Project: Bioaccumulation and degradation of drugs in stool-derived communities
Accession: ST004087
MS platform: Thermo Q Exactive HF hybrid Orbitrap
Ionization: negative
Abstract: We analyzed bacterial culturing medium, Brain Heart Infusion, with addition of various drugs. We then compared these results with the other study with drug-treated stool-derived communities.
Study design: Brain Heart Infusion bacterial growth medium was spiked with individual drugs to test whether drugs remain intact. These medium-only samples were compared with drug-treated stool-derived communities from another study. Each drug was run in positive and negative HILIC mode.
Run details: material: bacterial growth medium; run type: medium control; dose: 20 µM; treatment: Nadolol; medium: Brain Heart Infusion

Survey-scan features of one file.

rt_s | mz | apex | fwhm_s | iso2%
146 | 140.071 | 1.5e5 | 3 | -
146 | 330.167 | 1.4e5 | 2 | -
146 | 373.173 | 1.4e5 | 3 | -
146 | 387.061 | 1.4e5 | 2 | -
146 | 413.241 | 1.3e5 | 5 | -
146 | 328.107 | 1.4e6 | 2 | -
146 | 293.974 | 9.1e5 | 3 | -
146 | 301.141 | 7.6e5 | 3 | -
146 | 355.162 | 7.3e5 | 3 | -
146 | 448.230 | 7.2e5 | 2 | -
146 | 277.119 | 7.0e5 | 3 | -
146 | 397.020 | 4.9e5 | 2 | -
146 | 176.002 | 4.2e5 | 3 | -
146 | 335.073 | 3.6e5 | 2 | -
146 | 274.120 | 3.4e5 | 2 | -
146 | 351.060 | 3.3e5 | 2 | -
146 | 369.178 | 3.3e5 | 5 | -
146 | 201.088 | 3.3e5 | 3 | -
146 | 273.088 | 3.0e5 | 2 | -
146 | 237.099 | 2.9e5 | 2 | -
146 | 158.045 | 2.6e5 | 4 | -
146 | 272.125 | 2.5e5 | 2 | -
146 | 243.099 | 2.0e5 | 3 | -
146 | 283.945 | 2.0e5 | 2 | -
146 | 185.093 | 1.9e5 | 2 | -
146 | 334.978 | 1.8e5 | 2 | -
146 | 356.066 | 1.7e5 | 3 | -
146 | 96.969 | 1.7e5 | 2 | -
146 | 492.257 | 1.7e5 | 2 | -
146 | 179.011 | 1.7e5 | 3 | -
146 | 273.109 | 1.6e5 | 3 | -
146 | 391.138 | 1.6e5 | 2 | -
146 | 419.207 | 1.6e5 | 2 | -
146 | 256.059 | 1.5e5 | 4 | -
146 | 469.230 | 1.5e5 | 4 | -
146 | 255.098 | 1.5e5 | 3 | -
146 | 260.077 | 1.4e5 | 3 | -
146 | 301.177 | 1.3e5 | 3 | -
147 | 116.928 | 1.1e6 | 1 | -
147 | 259.049 | 1.0e6 | 3 | -
147 | 287.125 | 8.8e5 | 3 | -
147 | 242.052 | 8.1e5 | 4 | -
147 | 61.987 | 7.4e5 | 2 | -
147 | 302.136 | 6.0e5 | 3 | -
147 | 78.985 | 5.6e5 | 2 | -
147 | 191.019 | 4.3e5 | 3 | -
147 | 304.134 | 3.9e5 | 2 | -
147 | 257.114 | 3.3e5 | 4 | -
147 | 219.077 | 3.1e5 | 2 | -
147 | 147.029 | 2.9e5 | 4 | -
147 | 362.176 | 2.8e5 | 2 | -
147 | 156.093 | 2.8e5 | 3 | -
147 | 274.093 | 2.7e5 | 3 | -
147 | 357.214 | 2.2e5 | 4 | -
147 | 218.067 | 2.1e5 | 3 | -
147 | 471.282 | 2.1e5 | 2 | -
147 | 157.025 | 2.0e5 | 2 | -
147 | 429.199 | 2.0e5 | 3 | -
147 | 287.968 | 1.8e5 | 2 | -
147 | 387.189 | 1.7e5 | 3 | -
147 | 70.029 | 1.3e5 | 2 | -
147 | 231.098 | 1.0e6 | 3 | -
147 | 187.072 | 9.9e5 | 2 | -
147 | 187.941 | 8.2e5 | 3 | -
147 | 445.183 | 7.9e5 | 2 | -
147 | 366.180 | 6.5e5 | 3 | 29
147 | 232.931 | 4.3e5 | 3 | -
147 | 243.062 | 2.8e5 | 2 | -
147 | 617.276 | 2.6e5 | 3 | -
147 | 229.937 | 2.5e5 | 3 | -
147 | 442.267 | 2.1e5 | 2 | -
147 | 227.078 | 1.9e5 | 2 | -
147 | 345.130 | 1.8e5 | 3 | -
147 | 249.019 | 1.7e5 | 3 | -
148 | 756.394 | 7.7e5 | 3 | -
148 | 322.114 | 6.9e5 | 2 | -
148 | 510.267 | 6.3e5 | 3 | -
148 | 119.011 | 5.3e5 | 3 | -
148 | 272.162 | 4.4e5 | 3 | -
148 | 367.105 | 2.4e5 | 3 | -
148 | 246.062 | 1.9e5 | 3 | -
148 | 217.083 | 1.8e5 | 2 | -
148 | 284.045 | 1.6e5 | 4 | -
148 | 367.136 | 1.5e5 | 2 | -
148 | 272.024 | 1.5e5 | 2 | -
148 | 142.050 | 1.2e6 | 3 | -
148 | 68.995 | 8.0e5 | 9 | -
148 | 61.987 | 7.2e5 | 2 | -
148 | 279.135 | 6.6e5 | 3 | -
148 | 376.188 | 4.4e5 | 3 | -
148 | 363.177 | 3.2e5 | 3 | -
148 | 501.200 | 2.2e5 | 3 | -
148 | 459.199 | 1.8e5 | 3 | -
148 | 470.262 | 1.8e5 | 3 | -
148 | 323.102 | 1.7e5 | 2 | -
148 | 175.024 | 1.5e5 | 4 | -
148 | 358.198 | 1.4e5 | 2 | -
148 | 233.930 | 1.3e5 | 2 | -
149 | 365.120 | 8.4e5 | 2 | -
149 | 409.147 | 7.3e5 | 2 | -
149 | 305.081 | 6.3e5 | 2 | -
149 | 201.957 | 5.4e5 | 3 | -
149 | 245.096 | 4.4e5 | 3 | -
149 | 177.040 | 3.9e5 | 2 | -
149 | 117.928 | 3.7e5 | 3 | -
149 | 174.077 | 3.1e5 | 3 | -
149 | 319.097 | 2.7e5 | 1 | -
149 | 236.093 | 2.7e5 | 2 | -
149 | 144.077 | 2.6e5 | 2 | -
149 | 409.246 | 2.4e5 | 4 | -
149 | 333.130 | 2.4e5 | 3 | -
149 | 425.160 | 2.2e5 | 3 | -
149 | 314.136 | 1.9e5 | 4 | -
149 | 170.045 | 1.8e5 | 5 | -
149 | 657.326 | 1.7e5 | 3 | -
149 | 118.923 | 1.7e5 | 2 | -
149 | 316.115 | 1.5e5 | 3 | -
149 | 105.018 | 1.4e5 | 2 | -
149 | 365.135 | 1.4e5 | 2 | -
149 | 134.894 | 1.3e5 | 2 | -
149 | 393.188 | 1.3e6 | 2 | -
149 | 401.156 | 6.1e5 | 2 | -
149 | 297.070 | 5.7e5 | 1 | -
149 | 396.033 | 4.9e5 | 1 | -
149 | 134.046 | 4.0e5 | 4 | -
149 | 88.039 | 3.8e5 | 2 | -
149 | 411.199 | 3.3e5 | 1 | -
149 | 488.273 | 3.0e5 | 1 | -
149 | 224.067 | 2.8e5 | 2 | -
149 | 260.104 | 2.7e5 | 3 | -
149 | 253.044 | 2.5e5 | 1 | -
149 | 444.246 | 2.5e5 | 2 | -
149 | 114.933 | 1.8e5 | 3 | -
149 | 131.045 | 1.7e5 | 2 | -
149 | 141.066 | 1.5e5 | 2 | -
149 | 129.936 | 6.8e5 | 2 | -
149 | 187.022 | 6.2e5 | 2 | -
149 | 174.926 | 2.4e5 | 2 | -
150 | 99.925 | 6.3e5 | 3 | -
150 | 326.125 | 2.9e5 | 4 | -
150 | 266.088 | 2.8e5 | 2 | -
150 | 252.099 | 2.7e5 | 2 | -
150 | 261.979 | 2.1e5 | 3 | -
150 | 102.931 | 2.0e5 | 2 | -
150 | 132.923 | 1.5e6 | 5 | -
150 | 101.933 | 8.3e5 | 7 | -
150 | 269.112 | 7.9e5 | 4 | -
150 | 98.938 | 4.2e5 | 7 | -
150 | 289.081 | 3.5e5 | 2 | -
150 | 523.252 | 3.1e5 | 3 | -
150 | 281.112 | 2.0e5 | 3 | -
151 | 267.060 | 9.6e5 | 2 | -
151 | 690.879 | 5.1e5 | 3 | -
151 | 758.867 | 4.9e5 | 2 | -
151 | 826.855 | 2.8e5 | 2 | -
151 | 102.956 | 2.7e5 | 4 | -
151 | 622.892 | 2.4e5 | 2 | -
151 | 691.381 | 1.9e5 | 2 | -
151 | 133.923 | 1.7e5 | 5 | -
151 | 793.363 | 1.3e5 | 2 | -
151 | 248.054 | 1.5e6 | 2 | -
151 | 724.873 | 1.4e6 | 3 | 5
151 | 316.041 | 1.1e6 | 2 | -
151 | 792.861 | 1.0e6 | 3 | -
151 | 860.848 | 4.9e5 | 3 | -
151 | 384.029 | 4.8e5 | 2 | -
151 | 335.047 | 4.7e5 | 2 | -
151 | 452.016 | 2.7e5 | 2 | -
151 | 403.035 | 2.2e5 | 2 | -
151 | 759.369 | 1.9e5 | 2 | -
151 | 520.004 | 1.9e5 | 2 | -
151 | 84.990 | 1.7e5 | 4 | -
151 | 212.115 | 1.5e5 | 2 | -
151 | 270.036 | 1.3e5 | 2 | -
151 | 184.059 | 5.2e5 | 2 | -
151 | 337.099 | 2.9e5 | 3 | -
151 | 725.375 | 2.2e5 | 2 | -
151 | 62.241 | 1.5e5 | 3 | -
151 | 62.240 | 1.4e5 | 3 | -
151 | 79.237 | 1.3e5 | 3 | -
152 | 160.061 | 1.2e6 | 4 | -
152 | 391.071 | 2.4e5 | 3 | -
152 | 228.049 | 2.4e5 | 3 | -
152 | 215.997 | 2.2e5 | 3 | -
152 | 367.110 | 2.2e5 | 2 | -
152 | 112.648 | 1.8e5 | 2 | -
152 | 353.094 | 1.5e5 | 3 | -
152 | 323.083 | 6.1e5 | 3 | -
153 | 116.920 | 9.6e5 | 6 | -
153 | 145.923 | 5.3e5 | 5 | -
153 | 475.181 | 4.5e5 | 3 | -
153 | 285.107 | 3.9e5 | 4 | -
153 | 113.925 | 3.8e5 | 7 | -
153 | 603.948 | 3.5e5 | 3 | -
153 | 671.936 | 2.3e5 | 3 | -
153 | 117.918 | 2.3e5 | 5 | -
153 | 495.190 | 2.1e5 | 3 | -
153 | 360.128 | 1.6e5 | 3 | -
153 | 399.985 | 9.2e5 | 3 | -
153 | 473.208 | 6.5e5 | 4 | -
153 | 467.973 | 6.4e5 | 3 | -
153 | 173.926 | 6.4e5 | 4 | -
153 | 299.122 | 5.3e5 | 4 | -
153 | 535.960 | 4.8e5 | 3 | -
153 | 272.162 | 2.8e5 | 3 | -
153 | 297.070 | 2.7e5 | 3 | -
153 | 129.936 | 2.3e5 | 7 | -
153 | 807.912 | 1.9e5 | 2 | -
153 | 156.077 | 1.8e5 | 3 | -
153 | 372.214 | 1.6e5 | 2 | -
153 | 287.068 | 1.5e5 | 2 | -
153 | 326.135 | 1.5e5 | 3 | -
153 | 378.129 | 1.3e5 | 2 | -
154 | 227.077 | 1.2e6 | 2 | -
154 | 223.083 | 3.7e5 | 4 | -
154 | 201.981 | 3.6e5 | 2 | -
154 | 209.066 | 1.8e5 | 2 | -
154 | 347.047 | 8.5e5 | 2 | -
154 | 499.205 | 7.0e5 | 2 | -
154 | 227.066 | 5.0e5 | 4 | -
154 | 415.035 | 4.6e5 | 2 | -
154 | 370.162 | 3.8e5 | 4 | -
154 | 483.022 | 3.7e5 | 2 | -
154 | 569.258 | 3.5e5 | 2 | -
154 | 262.093 | 2.6e5 | 2 | -
154 | 338.133 | 2.3e5 | 2 | -
154 | 551.010 | 2.0e5 | 2 | -
154 | 340.125 | 1.9e5 | 2 | -
154 | 219.081 | 1.4e6 | 3 | -
154 | 506.237 | 1.4e6 | 2 | -
154 | 124.007 | 1.2e6 | 2 | -
154 | 411.199 | 1.1e6 | 2 | -
154 | 381.188 | 1.1e6 | 2 | -
154 | 77.026 | 1.1e6 | 2 | -
154 | 77.024 | 1.0e6 | 2 | -
154 | 185.056 | 9.4e5 | 3 | -
154 | 284.161 | 8.8e5 | 3 | -
154 | 356.146 | 8.1e5 | 3 | -
154 | 602.284 | 8.0e5 | 3 | -
154 | 170.045 | 7.5e5 | 2 | -
154 | 114.055 | 5.2e5 | 5 | -
154 | 399.144 | 5.0e5 | 2 | -
154 | 358.199 | 4.9e5 | 3 | -
154 | 127.628 | 4.6e5 | 2 | -
154 | 128.443 | 4.3e5 | 2 | -
154 | 369.214 | 4.1e5 | 2 | -
154 | 341.183 | 3.8e5 | 4 | -
154 | 350.109 | 3.5e5 | 1 | -
154 | 95.013 | 2.5e5 | 4 | -
154 | 427.183 | 1.9e5 | 2 | -
155 | 249.091 | 1.3e6 | 3 | -
155 | 338.109 | 1.2e6 | 2 | -
155 | 188.056 | 1.2e6 | 2 | -
155 | 278.981 | 1.2e6 | 1 | -
155 | 346.162 | 1.1e6 | 2 | -
155 | 129.032 | 1.0e6 | 2 | -
155 | 216.051 | 1.0e6 | 2 | -
155 | 132.029 | 8.9e5 | 2 | -
155 | 193.071 | 8.4e5 | 2 | -
155 | 217.029 | 8.0e5 | 2 | -
155 | 144.029 | 7.8e5 | 2 | -
155 | 173.056 | 7.0e5 | 2 | -
155 | 202.108 | 6.8e5 | 2 | -
155 | 371.266 | 5.8e5 | 3 | -
155 | 329.109 | 5.6e5 | 1 | -
155 | 201.051 | 5.4e5 | 2 | -
155 | 218.067 | 5.0e5 | 1 | -
155 | 242.078 | 5.0e5 | 4 | -
155 | 117.928 | 4.3e5 | 2 | -
155 | 327.131 | 4.0e5 | 2 | -
155 | 443.179 | 3.8e5 | 3 | -
155 | 379.173 | 3.3e5 | 2 | -
155 | 284.045 | 3.0e5 | 2 | -
155 | 204.051 | 2.8e5 | 6 | -
155 | 415.220 | 2.6e5 | 4 | -
155 | 393.188 | 2.4e5 | 4 | -
155 | 167.020 | 1.9e5 | 2 | -
155 | 421.183 | 1.8e5 | 2 | -
155 | 440.251 | 1.4e6 | 2 | -
155 | 328.115 | 1.3e6 | 2 | -
155 | 344.183 | 1.2e6 | 2 | -
155 | 293.114 | 1.2e6 | 2 | -
155 | 131.034 | 1.1e6 | 4 | -
155 | 354.131 | 9.5e5 | 2 | -
155 | 115.003 | 8.7e5 | 2 | -
155 | 279.099 | 7.6e5 | 2 | -
155 | 232.028 | 4.6e5 | 1 | -
155 | 470.189 | 4.5e5 | 2 | -
155 | 126.019 | 3.6e5 | 2 | -
155 | 416.131 | 3.5e5 | 2 | -
155 | 343.199 | 3.1e5 | 5 | -
155 | 222.077 | 2.9e5 | 3 | -
155 | 246.062 | 2.7e5 | 3 | -
155 | 233.154 | 2.4e5 | 13 | -
156 | 85.028 | 1.3e6 | 2 | -
156 | 129.018 | 1.2e6 | 3 | -
156 | 177.040 | 1.2e6 | 7 | -
156 | 186.040 | 1.2e6 | 2 | -
156 | 175.024 | 1.2e6 | 2 | -
156 | 583.310 | 9.0e5 | 2 | -
156 | 112.011 | 6.2e5 | 3 | -
156 | 264.110 | 4.8e5 | 3 | -
156 | 192.069 | 3.8e5 | 2 | -
156 | 259.007 | 3.8e5 | 2 | -
156 | 213.001 | 3.3e5 | 2 | -
156 | 110.986 | 3.2e5 | 3 | -
156 | 445.230 | 3.1e5 | 3 | -
156 | 111.029 | 2.7e5 | 2 | -
156 | 352.151 | 2.3e5 | 3 | -
156 | 666.347 | 1.2e6 | 2 | -
156 | 301.152 | 1.2e6 | 2 | -
156 | 205.065 | 8.4e5 | 2 | -
156 | 275.089 | 5.6e5 | 2 | -
156 | 132.066 | 4.4e5 | 2 | -
156 | 134.784 | 1.7e5 | 3 | -
156 | 188.092 | 1.3e6 | 3 | -
156 | 640.332 | 1.3e6 | 2 | -
156 | 353.157 | 9.2e5 | 2 | -
156 | 435.200 | 7.2e5 | 2 | -
156 | 704.310 | 7.0e5 | 2 | -
156 | 292.130 | 7.0e5 | 2 | -
156 | 774.333 | 6.5e5 | 2 | -
156 | 228.062 | 6.0e5 | 2 | -
156 | 241.080 | 4.3e5 | 1 | -
156 | 335.146 | 4.2e5 | 2 | -
156 | 121.029 | 3.9e5 | 37 | -
156 | 452.252 | 3.2e5 | 2 | -
157 | 447.192 | 1.4e6 | 3 | -
157 | 302.172 | 8.6e5 | 3 | -
157 | 576.235 | 7.4e5 | 2 | -
157 | 104.034 | 5.5e5 | 3 | -
157 | 286.104 | 5.3e5 | 2 | -
157 | 233.078 | 2.5e5 | 3 | -
157 | 385.257 | 2.0e5 | 2 | -
157 | 308.125 | 2.0e5 | 4 | -
157 | 431.142 | 1.2e6 | 2 | -
157 | 475.205 | 8.5e5 | 2 | -
157 | 351.105 | 8.4e5 | 1 | -
157 | 185.056 | 7.5e5 | 3 | -
157 | 261.073 | 5.0e5 | 2 | -
157 | 329.060 | 4.1e5 | 2 | -
157 | 283.055 | 4.1e5 | 2 | -
157 | 64.782 | 2.8e5 | 3 | -
157 | 64.783 | 2.7e5 | 3 | -
157 | 311.050 | 2.3e5 | 2 | -
157 | 60.766 | 2.2e5 | 2 | -
157 | 399.272 | 1.9e5 | 3 | -
157 | 60.765 | 1.7e5 | 2 | -
158 | 433.194 | 5.1e5 | 2 | -
158 | 191.035 | 4.8e5 | 5 | -
158 | 190.928 | 3.3e5 | 3 | -
158 | 406.183 | 2.6e5 | 4 | -
158 | 327.117 | 2.3e5 | 3 | -
158 | 373.123 | 2.3e5 | 2 | -
158 | 359.055 | 1.8e5 | 2 | -
158 | 312.120 | 1.4e5 | 2 | -
158 | 275.071 | 6.5e5 | 2 | -
158 | 854.428 | 5.3e5 | 3 | -
158 | 277.123 | 2.5e5 | 3 | -
158 | 289.160 | 2.0e5 | 2 | -
158 | 365.157 | 1.7e5 | 2 | -
158 | 402.150 | 1.3e5 | 3 | -
158 | 355.199 | 7.6e5 | 2 | -
158 | 331.113 | 6.5e5 | 2 | -
158 | 435.246 | 5.0e5 | 2 | -
158 | 242.126 | 4.6e5 | 2 | -
158 | 439.194 | 4.1e5 | 2 | -
158 | 187.072 | 3.6e5 | 2 | -
158 | 275.144 | 2.5e5 | 8 | -
158 | 318.110 | 2.3e5 | 2 | -
158 | 364.199 | 2.2e5 | 2 | -
158 | 327.167 | 2.1e5 | 7 | -
158 | 321.076 | 1.3e5 | 2 | -
159 | 395.131 | 8.2e5 | 3 | -
159 | 215.114 | 3.1e5 | 2 | -
159 | 202.072 | 2.3e5 | 2 | -
159 | 235.076 | 1.5e6 | 3 | -
159 | 438.210 | 1.2e6 | 2 | -
159 | 436.157 | 1.1e6 | 2 | -
159 | 315.093 | 1.0e6 | 2 | -
159 | 383.167 | 6.4e5 | 2 | -
159 | 101.023 | 3.5e5 | 5 | -
159 | 415.140 | 3.3e5 | 2 | -
159 | 171.040 | 2.9e5 | 2 | -
159 | 353.048 | 2.9e5 | 3 | -
159 | 202.035 | 2.7e5 | 2 | -
159 | 218.067 | 2.2e5 | 3 | -
159 | 247.043 | 2.0e5 | 3 | -
160 | 156.066 | 1.4e6 | 2 | -
160 | 387.060 | 1.3e6 | 2 | -
160 | 229.046 | 1.2e6 | 2 | -
160 | 348.124 | 1.0e6 | 2 | -
160 | 281.114 | 9.8e5 | 2 | -
160 | 354.141 | 9.0e5 | 2 | -
160 | 329.183 | 8.6e5 | 3 | -
160 | 130.061 | 7.9e5 | 2 | -
160 | 131.034 | 7.6e5 | 2 | -
160 | 332.183 | 5.9e5 | 2 | -
160 | 454.204 | 4.9e5 | 2 | -
160 | 424.032 | 4.6e5 | 2 | -
